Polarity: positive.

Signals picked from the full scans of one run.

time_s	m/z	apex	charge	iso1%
172	407.136	3.6e4	-	-
172	333.799	2.5e4	3	47
172	565.603	2.2e4	3	85
172	491.501	1.6e4	-	-
172	491.254	1.5e4	-	-
172	481.719	1.1e4	2	53
172	830.882	8.0e3	-	-
172	346.447	7.0e3	-	-
172	519.169	6.5e3	-	-
172	450.654	6.2e3	2	34
172	469.501	4.7e4	2	60
172	500.193	3.4e4	2	48
172	629.848	3.3e4	2	57
172	961.425	3.0e4	1	41
172	398.693	2.4e4	2	71
172	470.254	1.1e4	-	-
172	492.207	1.0e4	2	47
172	365.920	7.3e3	-	-
172	469.247	6.3e3	-	-
172	587.307	6.3e3	-	-
172	406.929	6.3e3	-	-
172	432.884	6.2e3	-	-
172	478.988	6.0e3	2	66
172	796.379	4.0e4	2	90
172	322.354	4.0e4	-	-
172	322.553	3.9e4	-	-
172	549.232	3.5e4	3	98
172	531.257	3.2e4	3	100
172	412.182	3.0e4	-	-
172	823.339	2.9e4	2	88
172	398.697	2.9e4	2	49
172	442.560	2.8e4	3	63
172	398.946	2.6e4	-	-
172	412.422	2.4e4	-	-
172	663.331	2.3e4	2	74
172	625.993	2.3e4	3	62
172	625.664	2.2e4	3	114
172	815.351	2.1e4	2	99
172	826.338	1.6e4	2	87
172	541.904	1.4e4	3	107
172	531.795	1.2e4	-	-
172	406.682	1.2e4	-	-
172	388.951	1.1e4	-	-
172	388.700	1.1e4	-	-
172	408.434	1.0e4	-	-
172	399.442	9.6e3	-	-
172	807.369	9.4e3	2	85
172	389.199	8.8e3	-	-
172	541.568	8.4e3	-	-
172	406.936	7.5e3	-	-
172	785.681	7.2e3	2	92
172	408.683	7.0e3	-	-
172	120.081	6.9e3	-	-
172	416.227	6.4e3	-	-
172	662.806	6.1e3	-	-
172	501.598	6.0e3	-	-
172	403.939	5.8e3	-	-
172	865.828	5.8e3	-	-
173	412.174	2.9e4	-	-
173	360.188	2.3e4	3	56
173	539.775	1.6e4	2	62
173	543.903	1.6e4	3	98
173	487.557	1.2e4	-	-
173	594.802	1.2e4	2	81
173	487.898	9.7e3	3	58
173	452.275	8.3e3	2	56
173	589.323	8.1e3	-	-
173	886.520	7.4e3	1	42
173	360.853	5.7e3	-	-
173	472.755	7.5e3	2	73
173	328.155	7.2e3	-	-
173	562.626	2.2e4	3	85
173	598.792	7.0e3	-	-
173	656.311	6.9e3	2	59
174	513.600	4.8e4	3	75
174	769.892	2.9e4	2	82
174	712.373	1.7e4	2	67
174	526.250	1.3e4	3	91
174	488.239	6.2e3	-	-
174	407.459	3.1e4	2	49
174	407.708	2.8e4	-	-
174	542.940	1.7e4	3	88
174	705.838	1.1e4	2	59
174	462.741	9.4e3	-	-
174	583.545	1.6e4	2	87
174	777.726	6.4e3	3	106
174	445.261	6.1e3	-	-
174	445.008	5.8e3	2	59
175	520.331	2.8e4	-	-
175	583.800	2.0e4	-	-
175	423.254	8.3e3	-	-
175	593.295	7.5e3	-	-
175	750.872	1.4e4	2	72
175	592.639	9.9e3	-	-
175	443.897	1.3e4	-	-
175	572.815	8.6e3	-	-
175	272.936	7.2e3	-	-
175	496.589	5.8e3	-	-
176	873.465	3.8e4	1	38
176	456.208	2.9e4	2	41
176	437.238	2.6e4	2	43
176	444.238	9.3e3	3	40
176	471.260	6.2e3	-	-
176	564.318	4.4e4	2	55
176	532.621	2.4e4	3	87
176	487.388	2.3e4	-	-
176	304.480	1.7e4	-	-
176	756.366	1.7e4	2	67
176	304.810	6.8e3	-	-
176	634.075	1.3e4	2	47
176	605.356	1.1e4	-	-
176	633.821	1.0e4	2	113
176	389.198	8.6e3	3	66
176	541.291	7.4e3	2	70
176	322.153	7.0e3	-	-
177	620.794	2.3e4	2	61
177	578.950	1.2e4	3	73
177	507.462	7.8e3	-	-
177	400.237	7.5e3	-	-
177	610.843	6.0e3	-	-
177	563.280	4.6e4	2	52
177	346.151	4.2e4	-	-
177	599.839	3.9e4	2	61
177	448.431	3.6e4	3	55
177	690.788	3.1e4	2	71
177	598.777	3.1e4	2	63
177	433.968	2.9e4	2	66
177	442.536	2.6e4	3	71
177	682.798	1.7e4	2	81
177	473.509	1.6e4	3	71
177	578.286	1.6e4	3	90
177	709.758	1.3e4	2	71
177	455.535	1.0e4	3	89
177	613.278	9.6e3	2	60
177	701.773	8.4e3	1	46
177	516.741	1.1e4	-	-
177	411.840	1.0e4	3	54
177	412.878	9.8e3	-	-
177	434.720	9.0e3	-	-
177	357.477	8.6e3	3	51
177	626.808	8.2e3	2	79
177	355.387	6.9e3	2	33
177	355.636	5.9e3	-	-
178	571.327	1.4e4	2	60
178	535.710	9.4e3	2	42
178	683.820	8.9e3	-	-
178	382.143	3.4e4	1	18
178	529.817	1.7e4	-	-
178	487.351	1.3e4	-	-
178	235.175	1.2e4	-	-
178	358.270	1.0e4	-	-
178	400.285	6.7e3	-	-
178	550.976	6.7e3	3	82
178	564.359	1.9e4	1	25
178	606.846	1.3e4	2	58
178	884.515	1.2e4	1	53
178	476.232	6.9e3	-	-
179	705.846	4.2e4	2	66
179	621.650	2.3e4	3	95
179	498.021	1.2e4	-	-
179	442.761	1.1e4	-	-
179	497.772	9.8e3	-	-
179	906.498	8.7e3	1	49
179	928.474	8.4e3	1	47
179	483.551	7.8e3	3	81
179	382.514	7.4e3	-	-
179	461.738	7.4e3	-	-
179	524.608	6.5e3	-	-
179	475.981	6.2e3	-	-
179	622.661	5.7e3	-	-
179	648.334	4.2e4	2	59
179	468.718	3.5e4	2	55
179	258.186	2.7e4	1	16
179	381.849	2.6e4	-	-
179	917.445	1.8e4	2	99
179	441.396	1.4e4	-	-
179	375.375	1.1e4	-	-
179	427.186	9.8e3	-	-
179	428.457	8.4e3	-	-
179	475.266	8.2e3	-	-
179	607.781	7.9e3	2	70
179	464.971	6.6e3	2	42
179	719.022	5.8e3	3	120
179	468.968	3.7e4	-	-
179	405.527	3.0e4	3	56
179	624.622	2.1e4	3	115
179	375.177	1.2e4	-	-
179	677.312	9.3e3	3	128
179	375.575	6.8e3	-	-
179	637.265	6.7e3	3	123
179	478.205	6.5e3	2	56
180	437.251	2.6e4	-	-
180	436.754	2.1e4	-	-
180	508.236	2.0e4	2	59
180	436.915	2.0e4	-	-
180	508.493	1.9e4	-	-
180	654.864	1.9e4	2	71
180	183.186	1.5e4	1	13
180	608.785	8.6e3	2	52
180	445.204	7.8e3	-	-
180	996.488	6.0e3	2	107
180	575.962	2.2e4	3	100
180	512.169	1.7e4	1	24
180	432.975	1.0e4	-	-
180	611.315	8.2e3	2	65
180	449.565	7.8e3	3	65
180	441.710	6.9e3	-	-
180	542.939	6.3e3	-	-
180	441.965	6.2e3	-	-
180	588.944	5.7e3	-	-
181	541.286	2.1e4	2	63
181	333.828	1.9e4	3	50
181	352.838	1.7e4	3	58
181	500.238	7.1e3	-	-
181	528.748	5.8e3	-	-
181	198.940	2.0e4	-	-
181	318.878	1.4e4	-	-
181	188.919	1.4e4	-	-
181	273.955	1.2e4	-	-
181	231.907	1.1e4	-	-
181	280.094	1.1e4	-	-
181	120.079	9.8e3	-	-
181	428.210	1.4e4	2	49
181	570.611	1.2e4	3	89
181	428.461	1.2e4	-	-
182	783.852	1.3e4	1	33
182	255.942	1.3e4	-	-
182	456.676	1.2e4	2	45
182	437.700	8.9e3	-	-
182	535.555	5.9e3	-	-
182	143.996	4.4e4	-	-
182	830.418	1.8e4	2	84
182	425.202	1.5e4	-	-
182	608.382	1.4e4	1	27
182	566.934	1.4e4	3	58
182	427.164	9.6e3	-	-
182	467.580	7.0e3	3	78
182	483.254	6.0e3	-	-
182	430.221	5.7e3	-	-
182	613.332	7.5e3	-	-
182	665.346	6.9e3	1	43
182	547.265	5.7e3	-	-
183	274.137	3.0e4	2	33
183	272.933	7.5e3	-	-
183	498.254	2.6e4	2	58
183	527.762	1.2e4	2	73
183	400.196	1.1e4	-	-
183	499.005	6.5e3	-	-
183	520.269	4.6e4	3	81
183	498.502	2.8e4	-	-
183	520.934	1.7e4	-	-
183	779.894	1.3e4	2	77
183	532.916	9.8e3	3	70
183	664.000	9.0e3	3	108
183	930.291	6.1e3	-	-
184	524.940	1.1e4	3	100
184	399.941	6.8e3	2	44
184	472.992	6.4e3	2	56
184	633.822	7.1e3	-	-
184	177.953	6.1e3	-	-
185	493.882	3.3e4	3	80
185	370.665	2.9e4	2	35
185	370.917	2.2e4	-	-
185	662.807	2.1e4	-	-
185	505.767	2.0e4	2	53
185	475.560	1.4e4	3	77
185	536.254	1.3e4	3	74
185	740.317	1.2e4	2	77
185	558.275	1.1e4	3	87
185	598.778	9.8e3	2	78
185	484.245	9.4e3	-	-
185	817.932	8.4e3	2	82
185	506.532	7.8e3	3	78
185	588.873	7.7e3	2	66
185	732.331	7.6e3	2	88
185	488.558	5.7e3	3	87
185	627.645	2.1e4	3	104
185	457.177	1.7e4	-	-
185	556.990	1.3e4	-	-
185	491.937	7.3e3	-	-
185	459.173	6.2e3	-	-
185	640.293	5.8e3	3	87
185	557.655	5.7e3	-	-
185	491.256	1.3e4	3	84
185	736.873	8.4e3	-	-
185	466.765	1.5e4	-	-
185	255.945	1.0e4	-	-
185	652.409	8.5e3	1	36
186	500.240	1.5e4	-	-
186	411.170	1.4e4	1	29
186	194.156	7.2e3	-	-
186	500.910	6.4e3	-	-
186	423.574	2.0e4	3	67
186	547.797	1.7e4	2	95
186	505.592	9.1e3	3	90
186	443.008	6.1e3	-	-
186	442.760	6.0e3	2	54
186	486.586	3.3e4	3	81
186	548.052	2.7e4	-	-
186	243.206	1.7e4	-	-
186	730.390	1.1e4	1	22
186	498.228	1.1e4	2	59
186	406.865	1.0e4	3	67
186	729.371	1.0e4	2	72
186	499.234	7.3e3	3	56
186	730.066	6.9e3	1	33
186	976.481	6.1e3	2	97
187	651.325	4.5e4	3	102
187	498.485	9.7e3	2	32
187	663.973	8.7e3	3	109
187	548.552	7.4e3	-	-
187	726.841	6.3e3	-	-
187	461.756	2.2e4	2	58
187	612.065	1.1e4	-	-
187	245.375	9.4e3	-	-
187	611.812	8.9e3	2	96
187	446.261	8.2e3	1	30
187	540.207	7.1e3	2	56
187	543.216	5.9e3	2	58
187	471.153	3.9e4	3	111
187	962.493	3.5e4	1	46
187	984.474	3.4e4	1	48
187	500.727	2.4e4	2	57
187	793.444	2.1e4	1	39
187	321.499	1.7e4	3	65
187	503.734	1.6e4	2	50
187	593.327	7.9e3	-	-
187	322.165	7.5e3	-	-
187	300.123	7.3e3	-	-
187	120.080	5.9e3	-	-
188	261.157	8.0e3	-	-
188	492.738	7.1e3	2	53
188	709.013	6.2e3	3	106
188	521.283	1.6e4	2	59
188	499.993	1.4e4	-	-
188	499.744	1.3e4	-	-
188	475.729	7.5e3	-	-
188	912.498	7.5e3	-	-
188	665.987	7.1e3	3	115
188	551.795	6.7e3	-	-
188	423.171	8.5e3	-	-
188	445.150	7.0e3	-	-
189	545.259	4.5e4	-	-
189	545.010	3.5e4	2	87
189	726.337	1.9e4	3	121
189	273.166	1.7e4	-	-
189	436.407	1.2e4	-	-
189	436.208	1.0e4	-	-
189	721.009	8.6e3	3	109
189	520.776	7.8e3	-	-
189	554.492	7.4e3	2	68
189	436.607	7.0e3	-	-
189	545.253	3.8e4	-	-
189	791.859	1.2e4	2	78
189	721.673	7.0e3	-	-
189	260.185	3.1e4	-	-
189	600.001	2.7e4	3	90
189	239.088	2.6e4	1	11
189	528.245	8.0e3	-	-
189	459.991	7.7e3	-	-
189	541.260	7.2e3	-	-
189	459.739	6.4e3	-	-
190	450.255	1.8e4	2	51
190	229.139	1.5e4	-	-
190	450.506	1.4e4	-	-
190	383.167	1.2e4	1	26
190	394.196	2.9e4	1	23
190	689.362	8.1e3	-	-
190	584.950	5.9e3	3	89
190	527.949	1.6e4	3	90
190	791.420	6.8e3	-	-
190	540.595	6.7e3	-	-
191	241.105	2.4e4	-	-
191	569.280	1.2e4	3	97
191	544.284	1.4e4	2	60
191	505.299	6.2e3	3	75
191	484.244	5.7e3	-	-
191	827.379	8.2e3	2	91
191	551.923	6.2e3	3	90
192	581.325	1.6e4	2	62
192	574.309	1.5e4	-	-
192	690.711	1.3e4	1	31
192	574.062	1.2e4	2	87
192	533.263	7.3e3	3	68
192	765.079	6.8e3	3	142
192	626.858	9.3e3	2	66
192	608.625	8.3e3	3	108
192	912.434	7.2e3	2	97
192	503.788	1.0e4	-	-
192	524.279	1.0e4	3	94
192	503.534	9.9e3	-	-
192	690.702	9.6e3	3	177
193	255.942	1.1e4	-	-
193	430.241	1.1e4	-	-
193	614.990	1.0e4	3	104
193	272.933	8.2e3	-	-
194	840.949	9.5e3	2	79
194	743.713	7.2e3	3	112
194	430.469	7.0e3	-	-
194	431.709	4.9e4	2	44
